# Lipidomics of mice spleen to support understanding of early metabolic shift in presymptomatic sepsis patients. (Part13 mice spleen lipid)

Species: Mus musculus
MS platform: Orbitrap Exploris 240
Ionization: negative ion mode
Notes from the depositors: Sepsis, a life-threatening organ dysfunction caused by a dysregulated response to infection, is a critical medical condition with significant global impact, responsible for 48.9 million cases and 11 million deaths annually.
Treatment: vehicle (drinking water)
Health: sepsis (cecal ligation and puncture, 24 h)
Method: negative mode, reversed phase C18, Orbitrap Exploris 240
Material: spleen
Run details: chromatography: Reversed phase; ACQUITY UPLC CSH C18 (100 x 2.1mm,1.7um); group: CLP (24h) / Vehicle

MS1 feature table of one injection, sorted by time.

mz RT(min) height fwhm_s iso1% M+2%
352.853 4.11 4.3e5 3 - -
221.025 4.11 3.8e5 55 - -
217.866 4.11 3.5e5 6 - -
229.920 4.11 2.5e5 34 - -
604.461 4.11 2.5e5 5 43 -
231.917 4.11 2.3e5 5 - -
205.988 4.11 2.0e5 3 - -
241.946 4.11 1.9e5 3 - -
550.168 4.11 1.7e5 4 27 -
231.932 4.11 1.6e5 5 - -
227.894 4.11 1.5e5 3 - -
520.226 4.11 1.5e5 3 - -
365.884 4.11 1.3e5 57 - -
229.874 4.11 1.3e5 38 - -
420.841 4.11 1.2e5 3 38 -
313.968 4.11 1.2e5 3 - -
482.811 4.11 1.0e5 4 - -
431.033 4.12 2.2e5 4 37 29
521.082 4.12 1.6e5 9 44 23
593.122 4.12 1.2e5 5 - -
461.116 4.13 1.0e5 11 - -
745.116 4.14 1.6e5 4 68 65
768.109 4.15 2.2e5 4 50 41
762.072 4.15 1.6e5 5 29 -
798.034 4.15 1.1e5 4 57 98
859.111 4.15 1.0e5 5 66 52
752.047 4.17 5.8e5 4 40 19
740.021 4.17 4.5e5 4 50 47
738.023 4.17 3.7e5 4 53 -
711.161 4.17 1.8e5 5 53 49
771.059 4.17 1.3e5 5 64 83
744.048 4.18 2.2e5 11 58 88
726.122 4.18 1.7e5 13 - -
803.103 4.19 1.5e5 5 - -
804.105 4.19 1.3e5 4 76 48
736.016 4.20 1.4e5 11 44 -
734.018 4.20 1.2e5 8 58 -
303.939 4.20 1.1e5 20 - -
209.834 4.21 1.4e5 39 - -
843.517 4.22 2.6e5 5 57 17
207.837 4.24 4.0e5 39 - -
580.339 4.25 1.3e5 4 41 -
492.109 4.27 1.3e5 40 31 -
861.489 4.28 1.8e5 5 55 -
923.459 4.28 1.3e5 5 45 -
219.845 4.30 6.7e5 41 - -
257.819 4.30 1.9e5 42 - -
261.892 4.30 1.7e5 22 - -
221.842 4.31 4.5e5 40 - -
834.006 4.31 1.5e5 4 70 90
815.081 4.32 1.3e5 4 63 55
416.074 4.32 1.1e5 22 - -
867.517 4.33 1.8e5 5 68 32
341.049 4.34 2.5e5 23 15 -
854.497 4.34 2.0e5 5 77 24
798.128 4.34 1.6e5 9 - -
825.146 4.34 1.2e5 10 - -
574.451 4.35 1.5e5 5 50 -
965.991 4.35 1.0e5 7 - -
819.517 4.36 4.3e5 5 58 16
789.144 4.36 2.2e5 8 58 59
849.111 4.36 1.1e5 5 77 55
934.066 4.36 1.0e5 7 84 65
924.037 4.38 5.6e5 7 79 85
938.090 4.38 1.6e5 8 63 77
731.066 4.38 1.2e5 3 48 58
799.141 4.39 2.9e5 9 - -
928.041 4.39 1.5e5 6 46 -
803.105 4.40 4.6e5 7 77 58
905.978 4.40 4.4e5 7 56 56
903.980 4.40 3.2e5 6 72 -
909.111 4.40 1.7e5 6 41 -
930.059 4.40 1.5e5 6 62 -
871.007 4.40 1.1e5 7 53 -
879.116 4.40 1.0e5 5 57 -
878.134 4.41 1.5e5 7 - -
963.992 4.41 1.0e5 5 - -
831.113 4.42 8.4e5 8 70 59
850.037 4.42 7.2e5 8 66 94
860.066 4.42 4.8e5 5 66 67
837.489 4.42 2.0e5 5 44 -
886.014 4.42 1.3e5 10 84 -
875.143 4.43 5.9e5 6 77 57
797.127 4.43 4.0e5 5 - -
203.087 4.43 2.6e5 7 - -
824.145 4.43 1.9e5 5 - -
801.135 4.43 1.6e5 7 - -
888.011 4.43 1.5e5 7 71 54
824.003 4.44 5.0e5 5 67 74
780.045 4.44 3.6e5 5 53 53
769.148 4.44 2.8e5 5 52 37
1187.251 4.44 2.2e5 3 96 99
720.992 4.44 1.9e5 5 43 34
1099.201 4.44 1.9e5 3 78 -
771.108 4.44 1.5e5 3 50 -
737.012 4.44 1.3e5 5 - -
739.011 4.44 1.3e5 5 72 70
784.049 4.45 6.7e5 5 73 42
788.074 4.45 5.8e5 5 72 72
815.972 4.45 5.0e5 5 54 46
813.975 4.45 4.4e5 5 68 -
639.128 4.45 4.0e5 4 57 44
593.122 4.45 4.0e5 4 43 26
722.050 4.45 2.6e5 4 74 63
761.996 4.45 2.5e5 5 61 -
786.998 4.45 2.5e5 5 62 84
759.956 4.45 2.4e5 5 38 -
798.099 4.45 2.3e5 4 - -
772.026 4.45 2.1e5 5 43 -
778.049 4.45 2.1e5 5 - -
834.033 4.45 2.0e5 4 49 45
779.046 4.45 1.9e5 5 - -
683.134 4.45 1.7e5 4 71 46
806.077 4.45 1.6e5 4 83 -
1097.203 4.45 1.5e5 3 98 -
776.972 4.45 1.5e5 5 - -
718.995 4.45 1.4e5 5 73 -
899.459 4.45 1.1e5 5 - -
801.048 4.45 1.1e5 5 71 -
738.010 4.45 1.0e5 5 - -
866.050 4.45 1.0e5 4 - -
1333.173 4.45 9.9e4 3 - -
799.103 4.46 2.0e5 3 55 -
805.076 4.46 1.9e5 3 - -
953.122 4.46 1.8e5 4 87 -
729.025 4.46 1.1e5 4 62 63
695.129 4.47 3.7e5 5 71 43
704.025 4.47 2.7e5 5 47 83
714.054 4.47 1.6e5 5 67 64
905.520 4.47 1.1e5 5 51 -
618.477 4.50 1.9e5 5 43 -
574.451 4.50 1.1e5 5 46 -
346.177 4.52 2.0e5 5 - -
843.518 4.58 1.9e5 5 55 18
819.518 4.58 1.5e5 5 56 15
830.497 4.62 1.3e5 6 51 -
725.121 4.62 1.1e5 8 57 38
205.840 4.63 3.6e5 40 - -
848.058 4.64 2.3e5 6 74 86
858.087 4.64 1.7e5 7 77 66
829.134 4.64 1.7e5 6 80 66
869.533 4.67 3.8e5 6 59 18
881.518 4.68 2.8e5 5 49 -
255.822 4.68 1.9e5 15 - -
263.889 4.68 1.3e5 15 - -
695.131 4.71 1.6e5 3 - -
921.029 4.73 7.1e5 10 - -
905.062 4.73 4.5e5 11 - -
881.062 4.73 2.3e5 10 - -
941.146 4.73 2.0e5 10 - -
878.157 4.74 7.8e5 8 - -
906.061 4.74 4.4e5 9 - -
923.141 4.74 4.3e5 7 76 -
909.059 4.74 3.0e5 10 - -
908.060 4.74 2.8e5 10 - -
872.185 4.74 2.8e5 6 - -
906.113 4.74 2.8e5 7 - -
203.074 4.75 6.0e5 5 - -
942.067 4.75 4.9e5 8 - -
795.517 4.75 3.9e5 5 - -
915.191 4.75 3.7e5 5 54 -
201.071 4.75 3.0e5 5 - -
378.918 4.75 2.9e5 9 - -
945.066 4.75 2.8e5 9 - -
891.089 4.75 2.6e5 8 - -
848.161 4.75 2.2e5 6 - -
960.072 4.75 2.0e5 7 - -
970.101 4.75 1.9e5 8 - -
576.863 4.75 1.6e5 7 - -
858.114 4.76 3.1e5 4 - -
570.846 4.76 2.7e5 8 - -
857.115 4.76 2.3e5 6 - -
972.103 4.76 1.7e5 6 - -
227.492 4.76 1.4e5 8 - -
507.121 4.76 1.3e5 6 - -
837.175 4.77 3.2e5 6 72 64
953.097 4.77 3.2e5 6 55 -
887.117 4.77 2.8e5 3 68 -
886.118 4.77 2.7e5 6 - -
849.086 4.77 2.2e5 6 - -
890.090 4.77 2.1e5 9 - -
890.172 4.77 2.0e5 6 - -
248.900 4.77 1.8e5 8 - -
446.905 4.77 1.3e5 7 - -
297.047 4.78 7.5e5 5 - -
828.196 4.78 3.5e5 5 - -
879.156 4.78 2.8e5 8 - -
942.147 4.78 2.0e5 8 87 -
847.161 4.79 3.1e5 7 - -
946.064 4.79 2.8e5 8 - -
925.141 4.79 2.3e5 8 - -
847.087 4.79 2.2e5 6 - -
845.164 4.79 2.2e5 7 - -
889.173 4.79 2.0e5 6 - -
916.087 4.79 1.4e5 10 - -
918.032 4.80 6.5e5 10 74 -
907.059 4.80 4.8e5 10 - -
944.066 4.80 4.7e5 8 - -
871.184 4.80 3.6e5 7 - -
952.094 4.80 2.8e5 7 - -
